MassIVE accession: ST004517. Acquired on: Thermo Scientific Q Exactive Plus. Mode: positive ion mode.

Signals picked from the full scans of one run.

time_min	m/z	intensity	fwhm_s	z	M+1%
0.13	158.9612	1.3e6	3	-	-
0.19	158.9611	1.3e6	29	-	-
0.20	98.5119	3.1e6	32	-	-
0.20	88.0756	1.8e6	21	-	-
0.20	113.9635	1.7e6	34	-	-
0.29	118.0860	2.8e6	14	-	-
0.48	118.0860	2.9e6	15	-	-
0.53	88.0756	1.8e6	12	-	-
0.55	114.0911	2.4e6	35	-	-
0.60	438.2077	6.3e5	4	-	-
0.62	90.5239	4.3e6	8	-	-
0.63	129.1384	3.0e6	6	1	6
0.63	112.1119	1.9e6	6	-	-
0.63	308.2176	1.0e6	7	-	-
0.63	304.6417	5.2e5	5	-	-
0.63	200.6130	5.1e5	4	-	-
0.64	228.6136	2.9e6	5	2	17
0.64	215.1264	6.6e5	9	-	-
0.65	139.5271	4.3e6	5	-	-
0.65	423.9540	2.0e6	3	-	-
0.65	128.5192	1.8e6	4	-	-
0.65	83.5388	1.7e6	3	-	-
0.65	268.9476	1.3e6	4	-	-
0.65	286.9581	1.2e6	4	-	-
0.65	424.9551	1.1e6	3	-	-
0.65	400.9386	9.0e5	3	-	-
0.65	309.9740	8.8e5	3	-	-
0.65	93.0430	6.6e5	6	-	-
0.65	337.9688	6.1e5	3	-	-
0.65	355.9798	6.1e5	3	-	-
0.65	269.0101	5.7e5	3	-	-
0.65	417.9169	5.7e5	3	-	-
0.66	283.0258	3.2e6	5	-	-
0.66	182.9619	3.2e6	4	-	-
0.66	140.5258	1.6e6	5	-	-
0.66	425.9517	9.1e5	3	-	-
0.66	348.9412	8.9e5	3	-	-
0.66	140.0273	7.3e5	3	-	-
0.66	227.9840	6.7e5	2	-	-
0.68	92.0439	3.9e6	5	-	-
0.68	442.8775	3.8e6	3	1	24
0.68	458.8548	3.5e6	3	-	-
0.68	353.9464	3.4e6	4	1	35
0.68	260.0100	3.2e6	4	1	29
0.68	330.9305	2.6e6	3	-	-
0.68	312.9199	2.3e6	3	-	-
0.68	250.9385	2.1e6	4	-	-
0.68	275.9875	2.0e6	3	-	-
0.68	371.9568	1.9e6	3	-	-
0.68	385.9018	1.8e6	3	-	-
0.68	387.9347	1.7e6	3	-	-
0.68	136.5082	1.7e6	3	-	-
0.68	116.0017	1.6e6	3	-	-
0.68	218.9103	1.6e6	4	-	-
0.68	124.4999	1.5e6	4	-	-
0.68	414.8822	1.5e6	3	-	-
0.68	305.9616	1.4e6	2	-	-
0.68	142.0348	1.3e6	5	-	-
0.68	111.5406	1.2e6	3	-	-
0.68	416.9157	1.2e6	4	-	-
0.68	93.0238	9.9e5	4	-	-
0.68	92.9495	9.4e5	3	-	-
0.68	400.9034	8.9e5	3	-	-
0.68	164.0667	8.8e5	3	-	-
0.68	220.9433	8.7e5	3	-	-
0.68	426.9002	8.4e5	3	-	-
0.68	80.9887	8.4e5	3	-	-
0.68	382.9276	7.3e5	3	-	-
0.68	528.8638	6.5e5	3	-	-
0.69	88.0231	4.1e6	3	-	-
0.69	118.0347	3.9e6	5	1	16
0.69	251.1599	3.8e6	5	-	-
0.69	127.0025	3.6e6	3	-	-
0.69	102.5354	3.0e6	3	-	-
0.69	137.0067	2.9e6	2	-	-
0.69	100.5475	2.8e6	5	-	-
0.69	313.9504	2.5e6	3	2	39
0.69	87.9934	2.4e6	4	-	-
0.69	145.0132	2.4e6	3	-	-
0.69	362.8852	2.4e6	3	-	-
0.69	88.9902	2.3e6	5	-	-
0.69	149.9527	2.3e6	3	-	-
0.69	156.0139	2.3e6	4	-	-
0.69	171.0055	2.2e6	3	-	-
0.69	134.9912	2.2e6	3	-	-
0.69	94.5435	2.1e6	3	-	-
0.69	296.9704	2.0e6	2	-	-
0.69	112.0868	2.0e6	3	-	-
0.69	120.9806	1.9e6	3	-	-
0.69	147.9895	1.9e6	4	-	-
0.69	439.9315	1.9e6	4	-	-
0.69	200.6367	1.8e6	3	-	-
0.69	243.9594	1.8e6	3	-	-
0.69	104.0490	1.8e6	3	-	-
0.69	145.1698	1.7e6	4	-	-
0.69	95.5454	1.6e6	6	-	-
0.69	284.9253	1.4e6	4	-	-
0.69	126.9831	1.4e6	3	-	-
0.69	124.0242	1.3e6	5	-	-
0.69	165.0507	1.3e6	4	-	-
